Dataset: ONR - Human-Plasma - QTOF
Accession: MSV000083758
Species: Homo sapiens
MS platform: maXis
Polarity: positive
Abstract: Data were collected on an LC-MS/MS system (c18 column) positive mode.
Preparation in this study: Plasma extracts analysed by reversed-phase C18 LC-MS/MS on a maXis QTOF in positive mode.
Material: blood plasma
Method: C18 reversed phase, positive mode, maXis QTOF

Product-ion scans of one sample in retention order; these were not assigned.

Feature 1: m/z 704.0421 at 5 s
582.010 7
602.020 14
644.011 100
645.013 22
685.975 4

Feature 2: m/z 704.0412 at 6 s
84.963 4
582.023 5
602.022 16
622.027 4
644.009 100
645.011 14

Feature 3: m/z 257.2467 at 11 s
84.960 27
112.921 4
130.935 5
140.917 51
158.928 100
162.920 6
170.927 10
172.940 3
176.938 30
178.939 2
186.922 19
190.918 2
194.949 12
198.940 10
199.943 3
204.933 7
214.918 26
216.950 10
222.942 3
224.940 2
232.928 11
234.960 7
250.939 8

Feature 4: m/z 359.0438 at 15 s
126.974 6
132.003 25
133.007 2
134.019 4
138.051 6
144.984 3
146.018 13
160.035 3
175.046 6
189.061 7
199.991 31
203.076 3
204.025 23
226.006 8
228.021 3
241.017 4
243.034 8
255.033 24
257.050 18
269.049 100
270.053 7
271.064 4
283.026 3
287.060 5
301.039 38
302.041 3
315.053 7
359.044 56

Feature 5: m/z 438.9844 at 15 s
80.949 14
82.946 3
126.975 3
135.003 4
138.906 3
140.904 3
154.968 3
160.034 2
162.050 2
164.929 6
191.043 3
196.868 2
198.861 4
199.991 9
207.015 3
222.891 3
255.033 8
269.048 3
293.992 3
323.023 4
335.022 3
337.037 4
353.039 2
381.025 24
396.991 3
403.009 100
404.010 15

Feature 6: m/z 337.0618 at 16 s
103.985 4
132.003 47
138.052 11
145.985 3
146.018 44
160.036 9
164.029 3
175.046 18
177.063 3
178.008 20
182.044 4
189.060 6
190.008 6
191.075 3
203.041 3
203.077 33
204.025 61
204.079 3
217.056 7
221.051 9
221.088 6
233.050 23
235.066 7
247.064 7
261.046 11
279.056 65
280.059 8
337.062 100

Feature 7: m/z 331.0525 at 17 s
72.961 12
109.992 19
124.007 24
125.987 17
126.024 21
128.001 18
142.017 20
153.034 15
162.008 14
165.034 11
172.028 14
181.064 43
182.014 14
182.036 11
183.042 25
195.044 21
197.025 12
199.077 28
207.045 46
217.086 17
225.054 100
243.066 60
251.035 22
261.075 18
269.044 60
287.056 30
305.064 13
331.051 14

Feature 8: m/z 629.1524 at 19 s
160.060 6
279.053 3
293.098 3
315.079 11
331.051 2
337.062 100
338.065 13

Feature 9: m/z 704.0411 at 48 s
602.019 11
622.035 4
644.010 100
645.021 10

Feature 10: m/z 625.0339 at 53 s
393.971 2
455.987 2
475.994 2
477.990 5
540.006 12
558.017 4
622.029 100
623.032 18

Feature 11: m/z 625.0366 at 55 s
393.970 3
455.987 2
475.994 3
477.989 5
540.006 11
558.017 4
622.029 100
623.031 19

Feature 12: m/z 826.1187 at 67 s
146.061 3
188.071 31
189.073 6
205.096 13
206.101 2
622.029 100
623.032 14
624.033 4

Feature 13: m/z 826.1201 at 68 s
146.061 2
188.070 35
189.074 3
205.097 12
206.101 3
622.029 100
623.031 17

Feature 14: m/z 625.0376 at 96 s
393.971 3
455.988 2
475.995 2
477.990 5
540.006 11
558.017 3
622.029 100
623.032 17

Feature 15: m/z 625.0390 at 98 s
393.971 3
455.988 2
475.994 2
477.989 5
540.005 12
558.017 4
622.029 100
623.031 17

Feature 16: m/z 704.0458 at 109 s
602.027 10
644.009 100
645.013 17

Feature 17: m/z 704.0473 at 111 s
602.023 8
644.009 100
645.014 15
685.983 4

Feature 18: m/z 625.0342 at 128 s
393.971 3
455.987 2
475.994 3
477.990 4
540.006 11
558.018 4
622.028 100
623.032 18

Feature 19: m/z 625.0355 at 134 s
393.971 2
455.988 2
475.994 2
477.990 5
540.006 11
558.017 3
622.029 100
623.031 18

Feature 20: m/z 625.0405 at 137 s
393.970 2
455.987 2
475.994 2
477.990 4
540.005 11
558.017 3
622.029 100
623.031 18

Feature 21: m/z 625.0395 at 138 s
393.970 3
455.987 2
475.995 2
477.990 4
540.007 11
558.017 4
622.029 100
623.032 17

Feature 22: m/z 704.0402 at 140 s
602.027 20
622.026 4
644.009 100
645.013 14

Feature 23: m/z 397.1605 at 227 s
232.170 3
361.191 8
397.161 100

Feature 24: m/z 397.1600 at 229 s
234.147 7
361.182 7
397.159 100

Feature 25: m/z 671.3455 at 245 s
103.040 5
623.032 10
671.345 100

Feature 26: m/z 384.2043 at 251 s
133.086 10
189.038 8
381.699 18
384.202 100

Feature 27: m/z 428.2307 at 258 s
133.089 3
157.019 3
425.221 9
425.722 6
426.224 4
426.729 3
428.231 100

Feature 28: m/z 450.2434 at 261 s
89.059 2
133.088 2
144.078 4
218.101 3
233.069 3
277.097 3
328.168 2
447.237 8
447.731 4
450.243 100

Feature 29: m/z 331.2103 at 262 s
109.104 1
111.079 1
113.059 1
210.092 2
227.083 2
227.117 8
238.087 2
239.084 1
240.088 4
255.114 26
256.117 4
283.110 1
301.119 3
329.195 4
331.209 100

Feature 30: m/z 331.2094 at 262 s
97.103 1
153.025 1
181.080 1
186.090 2
210.093 2
211.092 1
212.093 2
213.103 2
227.078 2
227.116 6
228.111 1
240.088 2
241.095 3
242.101 1
255.113 19
256.118 2
301.117 2
329.194 5
331.209 100

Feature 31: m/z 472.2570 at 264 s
120.080 2
133.082 3
217.084 2
469.250 10
469.753 3
472.257 100

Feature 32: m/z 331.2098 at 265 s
167.077 5
170.098 3
186.107 3
191.073 3
197.068 3
198.081 4
199.089 5
209.107 5
210.090 3
212.094 5
213.103 22
217.077 3
225.066 4
226.075 27
227.079 6
227.118 8
229.097 16
237.104 3
240.091 19
241.097 100
242.102 11
255.113 16
256.119 4
283.107 38
284.106 3
285.127 3
329.193 5
331.208 41

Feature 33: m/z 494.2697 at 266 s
89.060 2
133.088 3
177.110 3
277.099 3
332.225 2
439.145 2
491.160 11
491.261 6
491.760 3
492.167 3
492.291 3
494.270 100

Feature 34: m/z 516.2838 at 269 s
332.185 2
333.062 8
372.228 2
513.273 6
516.283 100

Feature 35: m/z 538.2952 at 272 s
89.059 3
133.088 2
142.936 1
221.139 1
535.287 5
535.791 6
536.298 2
538.296 100

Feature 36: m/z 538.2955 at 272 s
133.088 4
142.942 3
535.305 3
538.294 100

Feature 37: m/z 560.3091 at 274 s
89.060 2
199.024 2
295.101 1
347.222 1
387.215 2
557.294 4
557.804 3
560.308 100

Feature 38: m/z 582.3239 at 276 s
133.088 2
144.078 2
166.091 2
177.119 2
579.310 4
579.809 2
580.324 1
582.321 100

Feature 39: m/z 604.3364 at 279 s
133.087 4
164.919 3
604.337 100

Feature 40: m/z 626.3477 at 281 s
394.975 3
477.996 2
478.995 4
540.008 4
541.010 11
542.011 3
559.019 3
622.028 4
623.031 100
624.034 31
626.349 13

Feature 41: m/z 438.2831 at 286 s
274.218 78
275.217 13
276.214 7
292.229 7
293.232 6
420.263 6
436.262 5
438.286 100

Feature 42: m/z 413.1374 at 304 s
131.082 3
133.098 4
142.938 100
145.102 12
157.103 7
159.117 4
174.147 5
197.134 15
198.141 3
211.151 7
213.165 17
214.167 6
225.165 3
253.196 21
254.197 11
271.205 8
331.212 3

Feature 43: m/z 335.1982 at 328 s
79.056 4
105.070 100
106.072 11
107.076 3
189.112 3
219.142 3
231.135 5
237.147 4
243.137 12
318.242 4
335.196 24

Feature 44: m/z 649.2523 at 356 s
138.062 3
299.140 100
300.145 28
326.127 14
327.129 5
411.154 4
412.160 5
428.154 11
429.166 7
488.271 4
649.250 10

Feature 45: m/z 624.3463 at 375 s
255.211 6
393.971 3
455.989 3
475.995 3
477.990 5
540.007 13
558.017 4
622.029 100

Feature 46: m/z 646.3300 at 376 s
123.045 3
179.066 5
217.030 3
451.285 13
452.284 5
469.294 100
470.295 35
471.299 8
511.304 7
512.317 4
627.310 3
644.012 10
646.336 12

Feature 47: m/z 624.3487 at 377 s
393.971 3
413.977 2
455.986 2
475.994 3
477.989 5
540.006 13
558.016 4
622.029 100

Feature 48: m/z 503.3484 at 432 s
443.203 3
467.297 28
468.302 8
488.351 3
501.291 3
503.354 100

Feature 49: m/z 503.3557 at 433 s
95.086 3
299.247 3
319.232 3
337.236 3
467.300 19
468.300 5
487.341 3
500.303 3
503.358 100

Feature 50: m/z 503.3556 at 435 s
197.074 2
367.746 2
467.298 6
468.297 4
487.337 2
501.323 4
503.354 100

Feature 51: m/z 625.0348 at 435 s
393.971 2
475.993 2
477.990 4
540.006 11
558.017 4
622.029 100
623.031 18
